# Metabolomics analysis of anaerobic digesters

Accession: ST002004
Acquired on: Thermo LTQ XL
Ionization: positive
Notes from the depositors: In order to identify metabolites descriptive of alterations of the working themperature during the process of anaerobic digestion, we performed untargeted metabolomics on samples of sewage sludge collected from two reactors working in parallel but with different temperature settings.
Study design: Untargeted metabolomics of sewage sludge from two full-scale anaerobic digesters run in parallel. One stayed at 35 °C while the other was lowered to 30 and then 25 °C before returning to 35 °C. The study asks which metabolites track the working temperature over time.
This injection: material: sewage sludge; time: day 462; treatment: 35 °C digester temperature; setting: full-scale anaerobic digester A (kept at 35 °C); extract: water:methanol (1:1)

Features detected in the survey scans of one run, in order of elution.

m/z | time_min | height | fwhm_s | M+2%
64.015 | 10.30 | 3.3e5 | 11 | -
286.099 | 10.30 | 2.7e4 | 19 | -
158.012 | 10.30 | 1.8e4 | 8 | -
99.091 | 10.30 | 9.1e3 | 10 | -
192.141 | 10.31 | 1.0e5 | 26 | -
164.118 | 10.31 | 2.5e4 | 25 | -
164.119 | 10.31 | 2.5e4 | 17 | -
286.130 | 10.31 | 2.4e4 | 19 | -
150.094 | 10.31 | 2.3e4 | 12 | -
164.122 | 10.31 | 1.6e4 | 19 | -
287.121 | 10.31 | 1.5e4 | 9 | -
164.126 | 10.31 | 1.4e4 | 4 | -
164.092 | 10.31 | 1.4e4 | 11 | -
246.145 | 10.31 | 1.3e4 | 20 | -
164.090 | 10.31 | 1.1e4 | 9 | -
196.952 | 10.33 | 2.9e4 | 11 | -
183.047 | 10.33 | 1.8e4 | 15 | -
88.075 | 10.34 | 1.8e5 | 11 | -
164.114 | 10.34 | 8.7e4 | 12 | 13
181.028 | 10.34 | 8.7e4 | 16 | -
309.098 | 10.34 | 4.2e4 | 8 | -
242.087 | 10.34 | 4.0e4 | 19 | -
246.206 | 10.34 | 3.4e4 | 14 | -
256.939 | 10.34 | 1.4e4 | 19 | -
77.071 | 10.34 | 8.6e3 | 8 | -
140.001 | 10.36 | 8.5e4 | 19 | -
164.116 | 10.36 | 4.3e4 | 16 | -
364.091 | 10.36 | 3.6e4 | 68 | -
101.071 | 10.36 | 2.9e4 | 23 | -
199.039 | 10.36 | 1.9e4 | 17 | -
146.099 | 10.36 | 1.8e4 | 39 | -
286.092 | 10.36 | 1.4e4 | 10 | -
260.044 | 10.36 | 1.1e4 | 14 | -
237.944 | 10.36 | 9.5e3 | 11 | -
286.122 | 10.37 | 7.7e4 | 9 | -
219.017 | 10.37 | 4.1e4 | 23 | -
158.996 | 10.37 | 3.0e4 | 23 | -
81.987 | 10.37 | 1.9e4 | 13 | -
164.079 | 10.37 | 1.8e4 | 7 | -
303.076 | 10.37 | 1.8e4 | 8 | -
